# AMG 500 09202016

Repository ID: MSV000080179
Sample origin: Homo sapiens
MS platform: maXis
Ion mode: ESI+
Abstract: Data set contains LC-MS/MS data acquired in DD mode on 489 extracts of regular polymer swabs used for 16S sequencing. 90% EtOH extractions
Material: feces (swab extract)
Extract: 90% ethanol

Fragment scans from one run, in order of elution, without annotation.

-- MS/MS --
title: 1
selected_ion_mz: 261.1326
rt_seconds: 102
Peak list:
84.9586	6
86.0929	31
115.0493	6
116.0733	10
118.1042	4
123.1175	9
132.0996	25
136.9501	6
152.9304	10
159.9959	7
167.0544	10
169.0812	9
184.1711	7
198.1054	13
205.9977	7
214.9283	6
216.1030	8
232.0768	10
244.1098	6
244.1611	4
254.9627	4
261.1322	100

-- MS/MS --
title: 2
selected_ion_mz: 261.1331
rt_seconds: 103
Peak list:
86.0962	25
122.0283	4
132.1021	29
133.1018	5
142.0521	5
145.0695	10
155.0660	5
161.0168	6
163.1492	6
165.0067	4
165.1002	4
166.9076	5
168.0216	5
172.0769	6
187.8474	3
198.1097	4
200.0896	3
229.1474	5
236.8715	7
244.1066	3
261.1308	100

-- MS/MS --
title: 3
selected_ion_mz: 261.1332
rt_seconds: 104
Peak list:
84.0433	3
86.0584	4
86.0949	15
124.1126	6
130.0450	4
132.1000	20
133.0937	4
170.0011	6
194.9457	4
198.1127	5
200.1495	2
207.0556	2
215.1365	5
225.0513	3
230.9559	3
242.0861	3
243.7325	4
244.0598	3
244.1131	5
245.1254	3
258.8144	2
261.1316	100

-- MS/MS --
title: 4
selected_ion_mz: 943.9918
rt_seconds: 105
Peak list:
217.0714	14
452.7042	9
482.3701	10
492.8461	8
503.3862	14
509.0353	12
553.9120	9
557.9523	10
585.2339	11
587.9283	13
668.6418	12
694.7570	7
706.8822	14
743.6805	7
775.8674	16
785.1665	7
790.2055	9
833.9656	14
852.6522	12
911.0723	12
921.9077	14
943.9952	100

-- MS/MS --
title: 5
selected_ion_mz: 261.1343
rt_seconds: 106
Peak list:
82.0629	7
84.0446	12
86.0937	8
117.0703	8
130.0473	5
132.1074	10
200.9265	4
218.8722	6
244.1205	6
251.0866	7
254.9672	5
258.9601	3
261.1325	100

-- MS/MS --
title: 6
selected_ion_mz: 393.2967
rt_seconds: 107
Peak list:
140.9977	7
149.0229	46
226.0432	11
228.9067	6
259.1369	6
303.1231	8
303.1838	6
309.1519	8
309.8718	6
311.1911	7
325.1483	6
325.8356	9
328.1230	8
329.1776	20
330.1841	7
337.1613	7
340.3258	6
347.1959	19
360.2769	9
371.0533	9
389.2521	9
393.3011	100

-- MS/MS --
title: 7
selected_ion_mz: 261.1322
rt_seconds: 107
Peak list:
84.0426	5
86.0972	19
107.0846	5
118.0365	6
126.9787	6
132.0989	11
135.0773	7
150.0610	7
169.0155	6
179.1435	3
188.9701	4
198.1074	4
211.0073	6
211.1316	9
219.0647	6
236.9893	9
242.1324	10
244.1267	4
261.1327	100

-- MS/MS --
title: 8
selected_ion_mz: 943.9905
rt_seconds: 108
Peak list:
90.9753	13
91.0275	4
248.0188	10
484.8819	8
531.8573	9
532.7729	7
572.8430	6
612.7177	14
650.5872	13
665.1119	5
680.0806	7
707.8644	5
757.8760	12
761.5558	5
769.5305	5
773.8038	6
807.0497	10
817.8471	5
847.1149	5
861.8731	7
943.9931	100

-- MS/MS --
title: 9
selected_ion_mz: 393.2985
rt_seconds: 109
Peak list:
90.9501	9
113.0964	6
149.0234	28
199.0215	6
202.9131	7
204.9726	8
210.1021	7
227.1952	6
235.1134	7
237.9614	6
240.8141	6
246.9798	5
282.1713	5
293.1634	8
329.1848	10
333.1626	6
335.1762	6
335.2216	8
347.1881	15
349.1894	5
353.1828	6
393.3042	100

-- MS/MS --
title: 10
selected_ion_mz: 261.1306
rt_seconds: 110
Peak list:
84.9618	4
86.0981	3
132.0956	6
135.0835	4
156.0999	4
167.9842	5
183.1657	3
196.0953	10
198.1820	7
214.1220	5
214.9180	4
231.9744	2
234.9447	6
242.0830	5
244.1212	5
259.1175	8
261.1304	100

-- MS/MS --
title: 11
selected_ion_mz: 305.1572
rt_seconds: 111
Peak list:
110.1030	12
117.8427	13
162.0543	7
179.0378	8
207.1126	8
216.1416	8
219.1089	8
221.0312	12
226.8879	9
231.0806	10
243.1677	9
263.8892	12
264.8730	10
265.2515	19
269.1279	8
281.9204	11
285.8864	17
286.0108	11
287.0081	9
288.9351	8
299.0270	13
305.1581	100

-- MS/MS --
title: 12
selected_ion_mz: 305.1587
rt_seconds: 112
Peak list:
85.0632	11
85.0998	12
109.1038	24
149.0112	7
154.0314	7
157.0839	10
178.0786	9
184.0729	11
204.9350	9
209.0363	8
235.0975	8
243.1705	8
245.8904	9
246.0882	8
247.1270	5
262.1317	8
263.9035	5
286.9761	18
303.1408	10
303.1679	7
303.1952	8
305.1577	100

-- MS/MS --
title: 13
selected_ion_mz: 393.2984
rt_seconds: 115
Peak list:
89.0584	9
93.0620	7
121.0292	8
149.0229	28
174.0911	8
180.1824	8
195.1426	8
199.1320	8
248.9421	9
273.1110	8
274.0632	10
291.1335	7
297.8220	7
329.1779	14
347.1858	30
348.2307	10
365.2072	18
366.2014	10
370.3474	8
372.2537	9
391.0438	9
393.2968	100

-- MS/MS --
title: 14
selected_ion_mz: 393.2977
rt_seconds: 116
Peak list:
116.9639	10
136.9526	10
149.0231	20
167.0499	11
175.0791	14
189.0152	15
227.2089	12
263.1077	9
274.8807	9
275.1606	16
283.0022	10
303.1778	22
312.9254	14
321.1300	10
323.1496	10
326.2182	10
327.1765	12
347.7567	15
348.1853	21
350.2108	10
391.2807	11
393.2988	100

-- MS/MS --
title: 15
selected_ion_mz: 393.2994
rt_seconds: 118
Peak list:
121.0380	7
121.0647	10
149.0220	23
152.9968	8
167.0295	12
184.9801	7
203.0485	7
265.0975	6
269.0905	14
279.1529	7
299.0910	6
303.1776	16
326.1096	10
326.1491	7
331.1435	6
334.2216	10
334.8828	6
347.1852	18
360.2641	9
370.2021	6
389.2447	10
393.2952	100

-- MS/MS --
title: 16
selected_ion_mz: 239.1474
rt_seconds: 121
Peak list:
77.0368	9
84.0221	14
85.0982	13
89.0596	100
90.0585	20
95.0862	19
123.0773	12
133.0811	28
151.0959	25
155.9658	22
156.0442	11
161.0747	8
163.0725	21
165.9547	14
210.0309	15
225.0436	16
239.1495	39

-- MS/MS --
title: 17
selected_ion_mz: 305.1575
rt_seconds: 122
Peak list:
128.0843	18
130.0680	8
163.0383	12
185.0402	15
201.0794	8
215.0358	9
240.0148	8
259.0844	5
273.1396	11
277.8678	14
277.9339	8
281.0562	16
293.1316	21
303.0548	12
303.2246	8
305.1597	100

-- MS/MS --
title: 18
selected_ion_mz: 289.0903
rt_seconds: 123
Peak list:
81.0698	14
96.0855	11
110.1017	11
167.0558	14
168.0224	11
174.1101	6
187.0009	11
191.0167	9
197.0793	8
220.9158	6
225.0681	7
227.1983	11
247.0302	17
260.0412	11
264.9075	13
266.0420	4
270.0749	6
271.1101	8
277.1216	7
289.0879	100

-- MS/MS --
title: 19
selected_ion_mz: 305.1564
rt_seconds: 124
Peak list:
86.0967	9
90.9774	9
102.0577	11
113.0585	11
136.9964	10
145.9541	8
161.8363	15
183.0122	10
187.9955	7
198.0059	8
202.8963	9
206.8761	10
209.0524	10
269.8963	9
275.1552	6
279.0720	6
280.9016	6
285.9038	9
294.0496	8
303.1420	8
303.2209	9
305.1537	100

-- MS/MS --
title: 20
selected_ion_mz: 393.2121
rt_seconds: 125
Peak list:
81.0642	50
118.9184	30
138.9816	32
149.0195	37
156.0767	35
160.9898	31
205.0339	29
208.9520	24
215.0147	23
219.8737	32
223.0632	24
225.0600	24
231.0068	29
253.1347	31
256.9615	31
277.0943	27
306.9146	38
307.1378	33
347.1863	100
348.1937	28
359.1290	38
365.7642	25

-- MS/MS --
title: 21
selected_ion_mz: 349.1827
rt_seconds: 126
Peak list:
98.9717	9
111.0765	8
134.9857	8
147.9836	7
151.0275	7
175.0496	6
181.0382	9
202.0588	13
207.0543	8
217.1904	10
220.0083	9
227.2042	8
234.1273	11
236.0705	9
257.9044	7
258.0378	13
260.0188	7
266.9553	7
301.0479	7
309.1428	8
313.1535	10
349.1857	100

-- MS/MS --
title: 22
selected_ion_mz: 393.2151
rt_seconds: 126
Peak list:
139.0186	6
149.0180	11
199.9322	6
201.1000	6
223.0529	6
225.0177	10
234.1409	7
266.9309	8
281.1670	6
283.0532	7
283.9889	8
284.2530	7
291.1119	7
294.9631	7
303.1436	7
303.1870	7
319.1965	6
329.1368	8
329.1875	12
333.0399	10
347.1880	21
393.2112	100

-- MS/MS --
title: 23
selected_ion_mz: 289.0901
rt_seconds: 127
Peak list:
89.0561	12
127.9808	5
130.0657	8
139.1147	9
149.0125	7
163.0927	7
183.1732	7
193.1991	8
199.1694	7
206.9614	7
218.8598	9
244.9756	8
255.1290	9
273.2491	12
279.1460	5
282.8727	4
283.0559	7
287.1842	8
289.0892	100

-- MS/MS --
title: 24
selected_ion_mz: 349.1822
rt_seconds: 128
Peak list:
117.0742	12
146.0982	22
157.0744	12
170.9088	14
195.0542	11
227.1017	20
255.9783	14
260.0672	12
276.0091	16
276.1093	15
287.1133	11
293.0820	20
303.0387	18
304.1311	19
305.0603	11
323.0627	17
330.9792	18
332.3112	17
333.0576	11
347.1295	13
347.1912	18
349.1821	100

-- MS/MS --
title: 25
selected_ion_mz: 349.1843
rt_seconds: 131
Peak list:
86.0976	9
161.0128	11
180.1032	11
183.1048	12
198.1177	10
209.0693	8
215.1835	9
216.0273	15
242.9966	11
253.0123	14
253.0564	8
261.0364	8
265.1510	12
288.1426	18
311.1605	10
312.0923	11
335.1917	11
347.0676	8
347.1013	11
347.1615	11
347.2966	12
349.1804	100

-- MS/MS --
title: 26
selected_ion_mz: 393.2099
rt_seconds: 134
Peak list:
95.0848	3
99.9833	3
117.0674	2
191.0206	2
192.9928	2
215.0308	2
233.0880	2
238.0878	3
253.0792	3
280.0128	2
284.1485	3
288.1002	3
290.1602	3
312.8361	3
317.2634	4
329.1834	2
347.1896	7
348.1935	4
354.1654	3
375.1466	3
391.2106	3
393.2104	100

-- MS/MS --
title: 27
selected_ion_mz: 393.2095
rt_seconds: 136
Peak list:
87.0982	1
149.0228	6
150.0244	1
173.0478	1
186.0779	1
195.0146	1
208.0129	1
214.0788	2
232.1474	1
234.0158	1
246.1323	1
258.0962	2
285.1393	1
300.1487	2
329.1691	1
351.1740	2
354.0253	1
356.1936	2
376.1143	1
391.1555	4
391.1981	1
393.2099	100

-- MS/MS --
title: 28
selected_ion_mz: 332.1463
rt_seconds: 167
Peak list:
102.0695	7
107.0481	10
130.0470	9
136.1006	7
140.0880	8
159.0947	17
178.0798	8
184.0967	7
186.1031	11
188.1337	8
203.0924	7
212.1360	7
243.1121	7
245.1198	8
267.1493	8
295.0968	16
312.2487	8
313.1231	8
316.1136	11
330.1897	14
330.2623	24
332.1476	100

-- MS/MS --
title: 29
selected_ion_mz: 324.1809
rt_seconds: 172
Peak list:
79.0532	4
81.0683	5
83.0823	4
103.0747	4
109.0624	4
117.0692	40
118.0702	4
126.0916	4
131.0703	4
144.0804	4
145.0643	15
155.0602	5
162.0913	100
163.0761	7
163.0952	14
168.1024	4
180.1015	18
190.0911	5
206.0801	5
288.1627	12
306.1768	6
324.1796	41

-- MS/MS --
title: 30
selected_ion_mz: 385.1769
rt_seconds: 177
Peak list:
81.0340	9
115.0519	21
117.0705	57
121.0629	9
141.0721	10
142.0571	9
145.0629	25
162.0920	100
163.0993	17
177.1215	10
180.1016	27
183.1425	12
196.0824	11
205.1283	30
206.0760	11
228.1100	12
339.1384	10
349.1557	9
357.1549	9
383.1971	16
383.2788	9
385.1736	32

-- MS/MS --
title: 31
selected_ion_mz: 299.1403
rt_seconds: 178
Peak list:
92.0514	24
105.0684	43
109.1052	34
117.0681	64
119.0882	25
128.0219	25
129.0075	29
133.0977	24
137.0721	26
140.0302	19
146.0974	19
163.0545	21
196.1327	21
219.1451	20
229.0692	20
257.2513	43
276.2680	25
280.1318	31
280.2357	24
281.1310	36
297.1746	40
299.1386	100

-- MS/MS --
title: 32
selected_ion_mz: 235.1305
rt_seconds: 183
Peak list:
81.0331	9
97.1070	9
99.9857	7
100.9919	6
105.0313	6
115.0090	10
116.0557	8
116.8891	8
122.0219	7
147.0626	8
149.0957	6
155.0354	6
162.0647	6
172.0880	7
177.1250	9
182.0936	12
186.1808	8
188.0901	7
189.0325	5
211.9931	9
224.9984	8
235.1299	100

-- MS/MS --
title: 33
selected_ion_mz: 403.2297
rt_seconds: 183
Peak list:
89.0614	9
121.0603	8
122.0932	7
133.0871	10
145.0174	6
147.0775	19
154.0784	6
162.0910	6
173.0894	7
184.1344	6
191.1116	9
259.1764	6
277.0906	7
282.2182	6
305.1326	6
331.2101	35
332.2160	6
345.0143	6
368.2357	9
401.2185	25
401.2847	9
403.2279	100

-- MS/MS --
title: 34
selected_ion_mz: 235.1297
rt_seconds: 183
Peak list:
99.9852	6
105.0317	11
121.1061	6
137.0033	5
145.0725	6
145.0985	5
146.1033	5
158.0635	4
162.0560	5
166.0813	5
168.0072	4
183.0320	5
192.1401	5
193.1179	5
199.0757	4
204.0086	16
207.0499	4
207.0919	4
213.0900	4
214.1238	5
226.1317	4
235.1307	100

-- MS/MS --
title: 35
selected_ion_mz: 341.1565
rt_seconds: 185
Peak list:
92.0571	15
115.0766	13
129.0672	11
136.1089	10
141.0690	20
150.1194	11
163.0780	11
167.0896	16
171.1177	21
178.0763	10
179.8730	10
207.1376	12
221.1171	10
236.0551	11
279.1548	14
281.1261	17
285.1165	11
317.6664	16
323.2020	13
339.1483	16
339.1745	16
341.1556	100

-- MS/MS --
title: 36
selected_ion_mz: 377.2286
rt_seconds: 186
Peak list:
119.0835	9
123.0653	7
124.0760	13
128.0515	7
131.0830	7
165.0942	8
177.0346	7
187.1097	7
197.1317	7
199.1329	12
200.9645	7
211.1505	8
227.1003	7
227.1974	11
233.0650	7
235.1115	7
272.0923	8
313.1940	7
359.2307	7
375.2106	10
375.2580	12
377.2307	100

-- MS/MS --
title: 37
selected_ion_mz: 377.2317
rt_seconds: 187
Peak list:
81.0711	7
93.0690	8
111.0744	7
130.1206	6
131.0005	6
149.0943	7
162.0966	6
180.1094	7
181.0900	6
187.1581	9
193.1097	7
199.1086	9
199.1371	8
203.1252	6
223.1646	8
257.0749	6
259.0891	7
341.2072	8
358.2118	10
359.2198	6
375.2071	17
377.2266	100

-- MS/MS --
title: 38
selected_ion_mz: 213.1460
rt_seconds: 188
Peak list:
125.9878	11
129.0294	17
135.1174	12
137.1025	18
141.0555	15
146.9895	5
147.0104	13
167.9494	8
177.0802	14
181.1187	9
184.0284	9
186.0907	6
195.0739	16
213.1461	100

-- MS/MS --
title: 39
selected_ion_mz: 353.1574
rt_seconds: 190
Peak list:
83.0114	8
97.0620	10
117.0702	19
120.0786	9
127.1123	11
131.0845	14
180.1043	12
186.1176	8
195.1380	16
199.1541	10
207.0366	10
207.0778	11
217.1156	9
233.1108	12
291.1258	25
292.1183	10
293.1327	25
295.1504	13
311.2021	13
351.1407	43
351.2124	24
353.1599	100

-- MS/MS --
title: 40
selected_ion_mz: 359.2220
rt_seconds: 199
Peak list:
91.0539	3
95.0823	4
97.0650	8
107.0857	4
109.0640	9
119.0848	7
123.0794	5
124.0838	4
133.0999	4
159.1192	7
173.1313	5
177.1288	6
183.1069	5
237.1479	3
285.1823	6
295.2048	14
296.2115	4
313.2146	36
314.2194	8
341.2103	9
357.2197	3
359.2231	100

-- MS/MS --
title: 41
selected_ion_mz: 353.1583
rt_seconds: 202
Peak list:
83.0874	8
99.0826	7
105.0495	8
118.0734	6
119.0562	6
137.0591	8
161.0974	6
183.1814	9
198.1238	7
230.2827	9
233.1099	23
277.1400	8
287.1389	7
291.1152	8
293.1385	16
294.1338	12
294.2462	8
295.1557	12
333.2147	6
334.2759	24
351.2092	17
353.1576	100

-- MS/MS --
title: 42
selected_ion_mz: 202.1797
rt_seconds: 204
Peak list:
86.0574	5
115.0295	5
117.0656	3
119.0228	4
131.0929	3
147.0257	3
156.1718	12
157.0242	4
169.1045	3
174.1856	62
175.1904	12
184.1403	2
184.1703	24
185.1717	5
202.1810	100

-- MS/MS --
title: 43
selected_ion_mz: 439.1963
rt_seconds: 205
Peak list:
93.0678	8
115.0533	7
119.0869	8
121.0617	6
135.1171	11
143.0854	9
149.0185	8
165.0928	9
172.0713	7
173.0778	5
178.1232	6
193.1162	6
224.1665	11
225.1661	6
227.1953	7
379.1169	6
379.1727	15
380.1777	9
437.1878	9
437.2200	8
437.2742	9
439.1945	100

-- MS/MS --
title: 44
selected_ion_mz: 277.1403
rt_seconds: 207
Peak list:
85.0649	4
93.0420	5
104.0295	6
105.0377	7
112.1099	5
117.0734	4
117.9953	5
129.0674	5
132.9706	6
139.1119	11
157.0766	8
171.1321	5
183.0546	8
185.0561	11
196.1380	3
207.0253	5
219.1564	7
231.1385	3
232.0912	6
260.0902	7
275.1779	5
277.1415	100

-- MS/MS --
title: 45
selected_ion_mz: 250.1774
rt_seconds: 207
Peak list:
97.0245	4
131.9706	5
133.9690	7
135.0813	7
139.0757	8
165.0491	8
173.0943	7
175.1124	12
175.1480	10
183.1145	5
193.0986	6
197.1295	6
202.0717	8
231.0464	6
232.0918	5
233.1559	10
234.1504	7
250.1742	100

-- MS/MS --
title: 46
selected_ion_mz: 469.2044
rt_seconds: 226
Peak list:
79.0537	3
81.0684	3
105.0697	4
119.0862	6
121.1014	2
145.1030	3
147.1162	25
148.1197	4
287.1673	3
347.1840	3
349.1592	3
407.2041	19
408.2110	4
409.1845	16
410.1855	2
467.2249	100
469.2051	67

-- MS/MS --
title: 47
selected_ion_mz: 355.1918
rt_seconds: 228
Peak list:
104.0611	10
109.1013	11
131.0479	8
133.1048	8
144.1402	13
167.1138	11
177.1319	10
177.1648	9
185.0687	9
195.1426	12
197.0375	10
217.1077	15
219.0261	9
221.1638	11
271.1050	9
287.0965	9
289.1143	11
291.1981	10
311.1531	9
353.1767	12
353.2130	10
355.1950	100

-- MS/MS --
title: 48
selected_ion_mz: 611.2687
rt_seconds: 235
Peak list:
89.0584	4
115.0573	3
133.0994	4
143.0821	7
145.1034	3
166.0973	4
173.1347	3
175.1122	3
193.1425	3
222.0224	3
230.2581	3
251.1411	3
371.1798	5
411.2545	3
491.2290	6
522.9687	3
551.2468	11
591.3478	3
608.3745	6
609.2963	4
609.3354	4
611.2700	100

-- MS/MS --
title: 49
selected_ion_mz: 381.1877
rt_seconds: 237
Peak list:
80.0589	12
121.1013	15
125.0965	12
155.0680	15
158.1170	13
159.1116	12
161.1380	21
162.0402	15
179.1444	14
179.9973	12
185.1357	12
188.1414	12
201.9909	12
222.9938	12
237.1751	12
321.1623	21
326.2271	15
361.2568	13
365.2032	14
379.2460	25
379.2852	25
381.1895	100

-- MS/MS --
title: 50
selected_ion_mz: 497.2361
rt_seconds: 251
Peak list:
81.0688	2
93.0727	2
95.0849	2
107.0836	2
109.0998	2
119.0853	3
121.1006	2
133.1016	2
147.1143	2
175.1481	8
233.1888	1
235.1637	2
317.1738	2
375.2151	4
377.1941	4
435.2371	13
436.2393	3
437.2167	19
438.2140	3
441.3368	2
495.2554	54
497.2360	100

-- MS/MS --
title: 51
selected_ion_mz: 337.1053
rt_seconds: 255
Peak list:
83.0832	1
95.0873	1
107.0856	1
133.0878	1
134.1033	1
135.1161	1
135.9183	1
146.1053	1
163.9451	2
168.0850	1
219.1737	1
240.1991	1
257.1666	1
276.1718	1
277.1842	1
281.2838	1
282.9681	1
301.2193	1
317.2122	2
321.2676	1
335.2231	1
337.1054	100

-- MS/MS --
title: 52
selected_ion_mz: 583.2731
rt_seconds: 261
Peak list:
93.0719	2
105.0695	2
117.0675	3
119.0862	2
121.0999	2
131.0868	2
133.1029	4
145.1003	6
155.0690	4
159.1183	4
201.1633	6
283.1687	3
341.2113	2
343.1858	4
401.2300	4
403.2066	6
461.2431	4
463.2320	4
521.2762	10
523.2538	8
581.2934	77
583.2737	100

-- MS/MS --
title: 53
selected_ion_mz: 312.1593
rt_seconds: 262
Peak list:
91.0521	19
93.0730	13
95.0874	14
99.0431	11
112.0736	91
115.0527	21
131.0471	17
141.0692	61
142.0745	14
149.0587	11
153.0382	11
155.1437	11
169.0651	100
185.0233	14
187.0716	11
197.0584	30
227.0673	95
241.0959	12
277.2198	18
293.2115	36
310.3082	12
312.1614	77

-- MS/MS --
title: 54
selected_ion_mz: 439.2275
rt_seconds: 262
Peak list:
91.0545	27
93.0554	14
93.0676	20
95.0829	18
98.9833	16
144.0739	14
145.1039	15
155.0689	23
160.1123	13
173.0837	12
257.1562	16
259.2123	13
268.2599	20
299.2545	100
377.1895	14
381.2063	14
415.1750	12
436.3453	12
437.1778	13
437.2153	18
437.2424	25
439.2279	37

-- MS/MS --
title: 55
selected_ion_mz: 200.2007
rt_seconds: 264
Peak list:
95.0856	6
163.9763	7
165.0863	13
175.1012	3
186.0931	21
186.8782	3
191.0380	4
194.1376	3
200.2015	100

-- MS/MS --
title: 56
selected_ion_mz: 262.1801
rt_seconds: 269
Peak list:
115.0548	1
131.0816	1
145.0974	1
158.0623	1
159.0810	1
172.0760	1
173.0831	2
174.1398	1
188.1109	2
200.0791	1
201.1150	1
205.1645	1
214.1193	1
228.1341	1
229.1472	13
230.1530	2
244.1215	1
244.1693	32
245.1720	4
262.1804	100

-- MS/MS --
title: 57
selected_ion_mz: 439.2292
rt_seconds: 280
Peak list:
83.0102	5
89.0581	6
95.0864	4
99.0443	7
105.0706	7
107.0849	10
119.0863	7
133.1013	5
141.0527	4
149.1350	6
161.1326	5
175.1460	7
177.1676	6
259.2052	5
299.2548	4
317.2122	4
377.2304	9
378.2321	8
379.2098	12
437.1855	5
437.2513	92
439.2317	100

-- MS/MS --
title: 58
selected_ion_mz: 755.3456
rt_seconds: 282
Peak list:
129.0676	13
131.0840	16
145.0986	18
155.0724	9
157.0991	9
183.1232	9
313.2737	9
314.2216	7
453.2607	13
455.2393	11
513.2737	10
515.2679	9
573.3030	12
575.2802	9
633.3188	13
634.3313	12
635.3107	7
694.3468	7
695.3224	7
753.3678	100
753.5049	7
755.3551	94

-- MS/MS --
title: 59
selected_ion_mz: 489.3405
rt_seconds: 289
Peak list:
89.0595	1
95.0861	1
98.9832	1
155.0092	2
165.0925	1
173.0232	1
277.0022	1
293.2061	1
313.2715	3
314.2761	10
315.2790	2
401.1725	1
419.1791	4
420.1772	1
437.1896	1
439.3221	1
442.1914	1
487.3190	1
489.3393	100

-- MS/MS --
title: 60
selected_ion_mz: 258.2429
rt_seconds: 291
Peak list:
90.0514	1
104.9910	1
135.1118	1
139.1449	1
158.0801	1
158.9222	1
201.1556	1
212.2356	3
213.0024	1
213.2412	1
230.2481	25
231.2499	1
240.2331	12
240.2693	2
241.2411	3
248.1298	1
258.2425	100
